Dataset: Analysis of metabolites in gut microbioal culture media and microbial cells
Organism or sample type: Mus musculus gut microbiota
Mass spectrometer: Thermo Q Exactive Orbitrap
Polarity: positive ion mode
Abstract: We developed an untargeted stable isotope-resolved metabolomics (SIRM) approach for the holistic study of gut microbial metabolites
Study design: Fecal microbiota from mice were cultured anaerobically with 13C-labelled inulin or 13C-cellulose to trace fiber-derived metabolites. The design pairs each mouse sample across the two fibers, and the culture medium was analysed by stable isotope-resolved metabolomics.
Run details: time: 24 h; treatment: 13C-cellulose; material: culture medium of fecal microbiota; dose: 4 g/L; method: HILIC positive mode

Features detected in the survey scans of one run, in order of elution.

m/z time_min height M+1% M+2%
331.037 4.72 2.0e6 - -
115.082 4.72 1.4e6 - -
129.066 4.72 1.3e6 - -
170.092 4.72 5.0e5 - -
127.050 4.74 5.6e5 - -
115.080 4.74 5.6e5 - -
319.122 4.74 4.8e5 - -
149.059 4.77 3.3e6 - -
131.049 4.77 2.1e6 - -
317.181 4.77 8.3e5 - -
315.165 4.77 5.2e5 - -
87.100 4.79 4.2e6 - -
214.064 4.79 2.3e6 12 -
177.102 4.79 2.3e6 14 -
223.107 4.79 2.2e6 14 -
237.999 4.79 9.5e5 - -
113.071 4.79 8.2e5 - -
160.076 4.79 6.9e5 - -
117.091 4.79 6.6e5 - -
341.181 4.79 6.0e5 - -
86.100 4.79 5.3e5 - -
184.042 4.79 4.9e5 - -
229.165 4.81 2.1e6 13 -
97.076 4.81 2.0e6 - -
105.066 4.81 6.5e5 - -
137.068 4.81 6.3e5 - -
87.092 4.84 1.1e6 - -
120.076 4.84 1.0e6 - -
116.084 4.86 2.3e6 - -
166.073 4.86 1.4e6 - -
501.236 4.86 5.0e5 - -
166.077 4.89 2.6e6 - -
115.090 4.89 1.5e6 - -
245.113 4.89 1.1e6 - -
166.075 4.89 8.9e5 - -
183.087 4.89 8.4e5 - -
351.165 4.89 7.9e5 - -
307.077 4.89 4.4e5 - -
103.054 4.91 1.5e6 - -
197.103 4.91 1.2e6 - -
